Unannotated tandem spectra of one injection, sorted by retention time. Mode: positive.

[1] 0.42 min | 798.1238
1) ion 622.0279: 7
2) ion 178.1054: 15
3) ion 177.1018: 90
4) ion 161.0790: 11
5) ion 160.0753: 100
6) ion 159.0921: 3
7) ion 142.0623: 2
8) ion 132.0797: 3
9) ion 132.0426: 2

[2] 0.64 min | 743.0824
1) ion 645.0068: 4
2) ion 644.0138: 23
3) ion 624.0367: 3
4) ion 623.0362: 14
5) ion 622.0273: 100
6) ion 540.0106: 2
7) ion 122.0974: 16
8) ion 122.0563: 4
9) ion 106.0723: 3
10) ion 105.0702: 18

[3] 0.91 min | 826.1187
1) ion 624.0353: 5
2) ion 623.0358: 13
3) ion 622.0294: 100
4) ion 249.0583: 5
5) ion 206.1022: 3
6) ion 205.0970: 11
7) ion 189.0766: 9
8) ion 188.0699: 36

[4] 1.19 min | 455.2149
1) ion 322.1417: 8
2) ion 295.1464: 6
3) ion 294.1454: 10
4) ion 224.0732: 17
5) ion 223.0722: 100
6) ion 196.0762: 10
7) ion 195.0757: 84
8) ion 179.0781: 5
9) ion 166.0495: 8
10) ion 116.0707: 23

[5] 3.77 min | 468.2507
1) ion 465.2732: 6
2) ion 345.1776: 23
3) ion 344.1729: 100
4) ion 343.1643: 18
5) ion 286.1663: 4
6) ion 285.1583: 23
7) ion 283.1407: 4
8) ion 271.1404: 4
9) ion 241.1261: 4
10) ion 170.0905: 3

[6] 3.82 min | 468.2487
1) ion 468.2475: 7
2) ion 346.1798: 3
3) ion 345.1758: 24
4) ion 344.1721: 100
5) ion 343.1660: 19
6) ion 301.1534: 4
7) ion 286.1643: 4
8) ion 285.1604: 20
9) ion 271.1438: 4
10) ion 150.0549: 10

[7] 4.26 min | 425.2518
1) ion 425.2523: 100
2) ion 423.2335: 54
3) ion 365.1624: 5
4) ion 273.0951: 7
5) ion 243.0903: 6
6) ion 169.1002: 6

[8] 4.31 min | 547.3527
1) ion 547.3531: 100
2) ion 529.3392: 2
3) ion 504.1727: 2
4) ion 503.1637: 4
5) ion 485.1495: 18
6) ion 467.1373: 7
7) ion 405.1975: 4
8) ion 388.2851: 2
9) ion 387.1870: 2
10) ion 160.0766: 3

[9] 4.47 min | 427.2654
1) ion 427.2657: 100
2) ion 425.2487: 11
3) ion 367.1742: 5
4) ion 353.2466: 4
5) ion 309.1419: 3
6) ion 269.1031: 3
7) ion 266.1245: 5
8) ion 213.1609: 3
9) ion 211.0677: 3

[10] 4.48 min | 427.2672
1) ion 427.2675: 100
2) ion 425.2495: 21
3) ion 425.2068: 7
4) ion 424.2408: 6
5) ion 371.2564: 7
6) ion 353.2467: 7
7) ion 269.1061: 6
8) ion 253.1957: 8
9) ion 231.0847: 6
10) ion 159.1171: 5

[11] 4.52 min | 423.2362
1) ion 423.2353: 100
2) ion 421.2159: 7
3) ion 385.1930: 8
4) ion 353.2439: 8
5) ion 335.1823: 6
6) ion 318.1198: 5
7) ion 299.1495: 5
8) ion 293.1172: 5
9) ion 269.1065: 6
10) ion 229.1422: 10

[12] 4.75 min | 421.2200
1) ion 421.2195: 100
2) ion 369.2407: 4
3) ion 336.1828: 3
4) ion 335.1851: 10
5) ion 227.1755: 4
6) ion 203.0697: 4
7) ion 173.1355: 3
8) ion 159.1161: 4
9) ion 107.0856: 3
10) ion 105.0694: 4

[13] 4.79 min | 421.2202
1) ion 421.2181: 100
2) ion 351.2385: 6
3) ion 297.1292: 9
4) ion 163.1096: 4

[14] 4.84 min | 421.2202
1) ion 421.2200: 100
2) ion 370.2450: 6
3) ion 369.2437: 6
4) ion 351.2317: 6
5) ion 335.1820: 20
6) ion 297.1298: 14
7) ion 253.1578: 5
8) ion 235.1494: 6
9) ion 225.1644: 7
10) ion 149.1312: 5

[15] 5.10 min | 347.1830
1) ion 347.1827: 100
2) ion 299.1103: 5
3) ion 289.1121: 3
4) ion 281.1087: 6
5) ion 277.1069: 4
6) ion 262.1480: 4
7) ion 261.1452: 23
8) ion 203.0571: 3
9) ion 97.0656: 4

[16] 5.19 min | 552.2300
1) ion 529.2120: 63
2) ion 512.2075: 21
3) ion 511.2040: 67
4) ion 494.1936: 22
5) ion 493.1928: 100
6) ion 431.2499: 33
7) ion 414.2375: 29
8) ion 413.2357: 97
9) ion 396.2287: 19
10) ion 395.2263: 73

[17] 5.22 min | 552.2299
1) ion 530.2169: 27
2) ion 529.2134: 90
3) ion 512.2053: 37
4) ion 511.2043: 98
5) ion 494.1989: 28
6) ion 493.1934: 83
7) ion 431.2469: 37
8) ion 414.2402: 24
9) ion 413.2371: 100
10) ion 395.2259: 86

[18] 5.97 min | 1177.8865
1) ion 786.5963: 7
2) ion 785.5925: 12
3) ion 767.5827: 2
4) ion 376.2928: 4
5) ion 375.2895: 18
6) ion 373.2744: 3
7) ion 359.2850: 3
8) ion 358.2825: 26
9) ion 357.2791: 100
10) ion 339.2686: 6

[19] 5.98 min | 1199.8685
1) ion 809.5814: 3
2) ion 808.5775: 9
3) ion 807.5744: 17
4) ion 434.2964: 3
5) ion 433.2930: 12
6) ion 417.2885: 4
7) ion 416.2862: 25
8) ion 415.2819: 100
9) ion 414.2700: 19
10) ion 413.2666: 65

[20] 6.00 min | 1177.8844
1) ion 785.5945: 8
2) ion 783.5766: 4
3) ion 376.2935: 5
4) ion 375.2897: 13
5) ion 374.2783: 5
6) ion 373.2752: 14
7) ion 358.2830: 28
8) ion 357.2794: 100
9) ion 355.2636: 9
10) ion 339.2695: 7

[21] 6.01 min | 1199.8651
1) ion 808.5780: 2
2) ion 807.5641: 3
3) ion 806.5509: 2
4) ion 805.5429: 4
5) ion 433.2914: 3
6) ion 416.2826: 6
7) ion 415.2803: 33
8) ion 414.2702: 27
9) ion 413.2670: 100

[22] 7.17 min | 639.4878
1) ion 639.4963: 12
2) ion 501.3617: 5
3) ion 376.2483: 9
4) ion 375.2452: 29
5) ion 358.2361: 12
6) ion 357.2321: 100
7) ion 340.2256: 10
8) ion 339.2209: 76
9) ion 321.2094: 11
10) ion 283.2578: 6

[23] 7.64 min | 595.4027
1) ion 592.5237: 7
2) ion 574.4975: 5
3) ion 337.1967: 4
4) ion 336.1895: 11
5) ion 335.1885: 75
6) ion 318.1856: 23
7) ion 317.1766: 100
8) ion 184.8943: 3

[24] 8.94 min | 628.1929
1) ion 371.1028: 21
2) ion 359.0303: 20
3) ion 356.0703: 34
4) ion 355.0704: 100
5) ion 299.0620: 30
6) ion 285.0084: 38
7) ion 281.0508: 21
8) ion 266.9977: 21
9) ion 225.0411: 20
10) ion 223.0662: 45

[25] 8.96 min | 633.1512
1) ion 633.1512: 100
2) ion 358.0705: 4
3) ion 357.0670: 17
4) ion 356.0714: 8
5) ion 355.0715: 8
6) ion 301.0591: 6
7) ion 299.0631: 5
8) ion 285.0117: 4
9) ion 225.0607: 7
10) ion 223.0638: 8

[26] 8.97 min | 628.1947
1) ion 371.1011: 28
2) ion 359.0285: 21
3) ion 357.0659: 18
4) ion 356.0714: 41
5) ion 355.0700: 100
6) ion 299.0613: 36
7) ion 285.0104: 38
8) ion 281.0496: 18
9) ion 225.0436: 24
10) ion 223.0627: 61

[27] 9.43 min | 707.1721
1) ion 707.1694: 100
2) ion 430.0919: 5
3) ion 361.0352: 4
4) ion 357.0702: 11
5) ion 356.0627: 5
6) ion 355.0668: 7
7) ion 342.0139: 4
8) ion 301.0603: 5
9) ion 299.0586: 6
10) ion 223.0638: 7

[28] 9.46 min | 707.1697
1) ion 707.1695: 100
2) ion 431.0869: 3
3) ion 373.1008: 3
4) ion 361.0311: 3
5) ion 359.0314: 3
6) ion 357.0692: 11
7) ion 356.0708: 6
8) ion 355.0710: 8
9) ion 299.0619: 3
10) ion 223.0646: 4

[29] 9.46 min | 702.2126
1) ion 429.0893: 22
2) ion 371.1019: 28
3) ion 359.0270: 41
4) ion 357.0660: 25
5) ion 356.0699: 41
6) ion 355.0695: 100
7) ion 341.0183: 22
8) ion 299.0620: 44
9) ion 285.0087: 27
10) ion 223.0635: 49

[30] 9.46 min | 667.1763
1) ion 429.0878: 22
2) ion 360.0303: 20
3) ion 359.0276: 100
4) ion 355.0711: 28
5) ion 341.0173: 53
6) ion 311.2944: 22
7) ion 299.0620: 18
8) ion 239.0940: 22
9) ion 225.0430: 24
10) ion 149.0454: 24

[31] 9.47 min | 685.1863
1) ion 429.0873: 37
2) ion 371.1009: 23
3) ion 359.0286: 82
4) ion 356.0703: 37
5) ion 355.0693: 100
6) ion 341.0182: 46
7) ion 299.0616: 37
8) ion 285.0092: 35
9) ion 225.0433: 23
10) ion 223.0620: 48

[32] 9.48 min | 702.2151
1) ion 429.0879: 29
2) ion 371.1015: 26
3) ion 359.0277: 38
4) ion 357.0702: 23
5) ion 356.0714: 30
6) ion 355.0700: 100
7) ion 299.0614: 47
8) ion 285.0097: 32
9) ion 281.0506: 24
10) ion 223.0641: 59

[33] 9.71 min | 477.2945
1) ion 366.1687: 10
2) ion 365.1667: 41
3) ion 363.1736: 12
4) ion 310.1093: 13
5) ion 309.1040: 64
6) ion 271.0526: 6
7) ion 254.0477: 18
8) ion 253.0413: 100
9) ion 251.0470: 11
10) ion 147.1155: 10

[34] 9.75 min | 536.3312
1) ion 499.2799: 10
2) ion 366.1730: 11
3) ion 365.1704: 28
4) ion 309.1062: 23
5) ion 299.3049: 17
6) ion 283.2781: 16
7) ion 282.2802: 100
8) ion 281.2934: 11
9) ion 256.2665: 18
10) ion 254.0483: 9

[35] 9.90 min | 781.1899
1) ion 781.1878: 100
2) ion 431.0839: 5
3) ion 373.0997: 7
4) ion 371.0997: 5
5) ion 357.0642: 14
6) ion 356.0704: 11
7) ion 355.0677: 12
8) ion 301.0581: 7
9) ion 299.0627: 10
10) ion 223.0651: 6

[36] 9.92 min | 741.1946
1) ion 415.0374: 30
2) ion 359.0280: 55
3) ion 355.0681: 27
4) ion 341.0177: 29
5) ion 299.0610: 100
6) ion 281.0504: 60
7) ion 239.0956: 28
8) ion 225.0429: 28
9) ion 167.0555: 29
10) ion 149.0449: 38

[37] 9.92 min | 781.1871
1) ion 781.1869: 100
2) ion 431.0851: 6
3) ion 373.1011: 7
4) ion 359.0277: 6
5) ion 358.0695: 8
6) ion 357.0680: 17
7) ion 356.0693: 12
8) ion 355.0706: 18
9) ion 299.0621: 7
10) ion 223.0623: 7

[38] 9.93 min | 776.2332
1) ion 429.0893: 24
2) ion 371.1009: 34
3) ion 359.0282: 36
4) ion 357.0677: 25
5) ion 356.0703: 37
6) ion 355.0693: 100
7) ion 299.0608: 35
8) ion 285.0092: 19
9) ion 281.0499: 20
10) ion 223.0634: 32

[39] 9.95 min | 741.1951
1) ion 415.0376: 25
2) ion 359.0289: 54
3) ion 355.0715: 30
4) ion 341.0180: 29
5) ion 300.0624: 35
6) ion 299.0618: 100
7) ion 281.0514: 57
8) ion 239.0935: 27
9) ion 167.0561: 32
10) ion 149.0450: 41

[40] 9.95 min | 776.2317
1) ion 429.0878: 24
2) ion 371.1007: 30
3) ion 359.0305: 28
4) ion 357.0679: 21
5) ion 356.0695: 37
6) ion 355.0697: 100
7) ion 299.0632: 29
8) ion 285.0102: 17
9) ion 281.0492: 20
10) ion 223.0626: 38

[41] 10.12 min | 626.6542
1) ion 625.0308: 10
2) ion 624.0343: 54
3) ion 623.0326: 100
4) ion 622.0243: 7
5) ion 559.0228: 6
6) ion 542.0093: 8
7) ion 541.0144: 12
8) ion 539.9988: 6
9) ion 479.0000: 7
10) ion 355.0721: 7

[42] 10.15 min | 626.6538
1) ion 625.0315: 5
2) ion 624.0378: 67
3) ion 623.0320: 100
4) ion 541.0056: 11
5) ion 478.9893: 7
6) ion 477.9950: 5
7) ion 457.9928: 5
8) ion 456.9953: 7
9) ion 355.0701: 5
10) ion 331.9542: 7

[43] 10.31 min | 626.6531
1) ion 625.0424: 10
2) ion 624.0337: 69
3) ion 623.0322: 100
4) ion 622.0338: 6
5) ion 542.0096: 8
6) ion 541.0084: 17
7) ion 478.9905: 5
8) ion 477.9948: 6
9) ion 355.0717: 7
10) ion 190.9004: 6

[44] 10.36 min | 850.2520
1) ion 429.0899: 25
2) ion 371.1013: 34
3) ion 359.0284: 28
4) ion 357.0687: 15
5) ion 356.0714: 32
6) ion 355.0696: 100
7) ion 341.0176: 14
8) ion 299.0628: 25
9) ion 281.0515: 14
10) ion 223.0638: 22

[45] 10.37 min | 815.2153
1) ion 359.0294: 19
2) ion 357.0688: 21
3) ion 356.0704: 35
4) ion 355.0698: 100
5) ion 299.0605: 54
6) ion 285.0095: 19
7) ion 281.0513: 18
8) ion 239.0954: 29
9) ion 225.0401: 15
10) ion 221.0840: 30

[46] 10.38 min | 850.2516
1) ion 429.0900: 24
2) ion 371.0999: 34
3) ion 359.0289: 32
4) ion 357.0680: 20
5) ion 356.0704: 35
6) ion 355.0699: 100
7) ion 341.0179: 14
8) ion 299.0615: 26
9) ion 285.0093: 15
10) ion 223.0637: 21

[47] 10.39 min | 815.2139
1) ion 359.0293: 20
2) ion 357.0664: 22
3) ion 356.0697: 40
4) ion 355.0693: 100
5) ion 299.0600: 59
6) ion 285.0092: 20
7) ion 281.0500: 30
8) ion 239.0958: 31
9) ion 221.0842: 23
10) ion 149.0452: 22

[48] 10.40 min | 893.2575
1) ion 429.0876: 30
2) ion 371.1027: 30
3) ion 359.0296: 20
4) ion 357.0692: 28
5) ion 356.0705: 37
6) ion 355.0702: 100
7) ion 341.0186: 17
8) ion 299.0603: 28
9) ion 281.0514: 18
10) ion 239.0944: 21

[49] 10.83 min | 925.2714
1) ion 429.0875: 30
2) ion 372.1056: 16
3) ion 371.0998: 47
4) ion 359.0292: 28
5) ion 357.0681: 27
6) ion 356.0702: 27
7) ion 355.0698: 100
8) ion 299.0626: 29
9) ion 281.0495: 16
10) ion 223.0637: 15

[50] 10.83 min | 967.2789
1) ion 431.0897: 21
2) ion 429.0882: 67
3) ion 372.1010: 23
4) ion 371.1006: 45
5) ion 359.0298: 30
6) ion 357.0697: 19
7) ion 356.0726: 30
8) ion 355.0693: 100
9) ion 341.0178: 23
10) ion 299.0609: 28

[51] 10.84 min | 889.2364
1) ion 430.0898: 31
2) ion 429.0895: 49
3) ion 360.0275: 31
4) ion 359.0291: 58
5) ion 356.0746: 30
6) ion 355.0700: 100
7) ion 341.0163: 44
8) ion 299.0612: 45
9) ion 239.0938: 57
10) ion 149.0438: 26

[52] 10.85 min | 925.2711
1) ion 445.1222: 16
2) ion 429.0894: 30
3) ion 371.1014: 43
4) ion 359.0294: 25
5) ion 357.0667: 19
6) ion 356.0704: 32
7) ion 355.0698: 100
8) ion 299.0624: 29
9) ion 281.0516: 14
10) ion 223.0629: 15

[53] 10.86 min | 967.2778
1) ion 430.0900: 20
2) ion 429.0887: 51
3) ion 371.1007: 35
4) ion 359.0274: 30
5) ion 357.0680: 22
6) ion 356.0734: 35
7) ion 355.0701: 100
8) ion 341.0204: 18
9) ion 299.0624: 25
10) ion 281.0528: 16

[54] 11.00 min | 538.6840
1) ion 453.7856: 13
2) ion 408.7909: 14
3) ion 381.8060: 15
4) ion 363.7909: 21
5) ion 336.8039: 27
6) ion 318.7929: 28
7) ion 299.3037: 24
8) ion 283.2799: 32
9) ion 282.2783: 100
10) ion 281.2945: 18

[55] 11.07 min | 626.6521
1) ion 625.0299: 13
2) ion 624.0351: 87
3) ion 623.0330: 100
4) ion 622.0359: 7
5) ion 559.0181: 10
6) ion 541.0128: 9
7) ion 394.9693: 6
8) ion 355.0691: 17
9) ion 223.0599: 7
10) ion 190.9024: 18

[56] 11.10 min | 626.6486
1) ion 625.0453: 9
2) ion 624.0315: 54
3) ion 623.0322: 100
4) ion 542.0087: 6
5) ion 540.9988: 9
6) ion 478.9925: 9
7) ion 456.9928: 6
8) ion 359.0269: 7
9) ion 355.0658: 10
10) ion 190.9006: 15

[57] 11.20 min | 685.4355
1) ion 685.4359: 100
2) ion 190.8995: 1

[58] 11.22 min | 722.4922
1) ion 686.4411: 28
2) ion 685.4354: 100
3) ion 664.4537: 9
4) ion 663.4546: 20
5) ion 608.3910: 11
6) ion 607.3928: 27
7) ion 552.3326: 11
8) ion 551.3290: 26
9) ion 496.2706: 9
10) ion 495.2658: 22

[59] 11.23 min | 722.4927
1) ion 686.4414: 31
2) ion 685.4372: 100
3) ion 664.4611: 8
4) ion 663.4551: 16
5) ion 608.3967: 8
6) ion 607.3942: 20
7) ion 552.3351: 16
8) ion 551.3301: 30
9) ion 496.2726: 8
10) ion 495.2685: 29

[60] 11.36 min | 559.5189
1) ion 559.5182: 100
2) ion 190.8967: 4

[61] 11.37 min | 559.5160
1) ion 559.5183: 100
2) ion 225.0468: 3

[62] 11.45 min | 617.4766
1) ion 615.5780: 8
2) ion 560.5221: 40
3) ion 559.5170: 100
4) ion 558.0201: 16
5) ion 540.0027: 42
6) ion 477.9891: 17
7) ion 475.9897: 9
8) ion 455.9887: 10
9) ion 413.9787: 7
10) ion 393.9686: 6

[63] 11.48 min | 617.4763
1) ion 615.5836: 7
2) ion 561.5233: 6
3) ion 560.5198: 32
4) ion 559.5180: 100
5) ion 558.0153: 9
6) ion 540.0049: 32
7) ion 477.9930: 8
8) ion 415.9754: 6
9) ion 413.9779: 6
10) ion 393.9717: 12

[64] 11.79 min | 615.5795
1) ion 615.5793: 100
2) ion 559.5181: 2

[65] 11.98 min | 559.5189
1) ion 559.5157: 100
2) ion 559.4116: 10
3) ion 559.1307: 11

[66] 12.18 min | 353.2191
1) ion 254.1371: 5
2) ion 232.1464: 3
3) ion 231.1445: 12
4) ion 230.1398: 100
5) ion 218.8651: 2
6) ion 213.1129: 3
7) ion 149.0863: 4
8) ion 148.0867: 40
9) ion 124.0857: 18

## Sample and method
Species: Acinonyx jubatus
MS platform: maXis
Run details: extract: 50% methanol; method: C18 UHPLC, maXis Q-TOF, positive mode; material: feces; treatment: diet transition phase 1
Study: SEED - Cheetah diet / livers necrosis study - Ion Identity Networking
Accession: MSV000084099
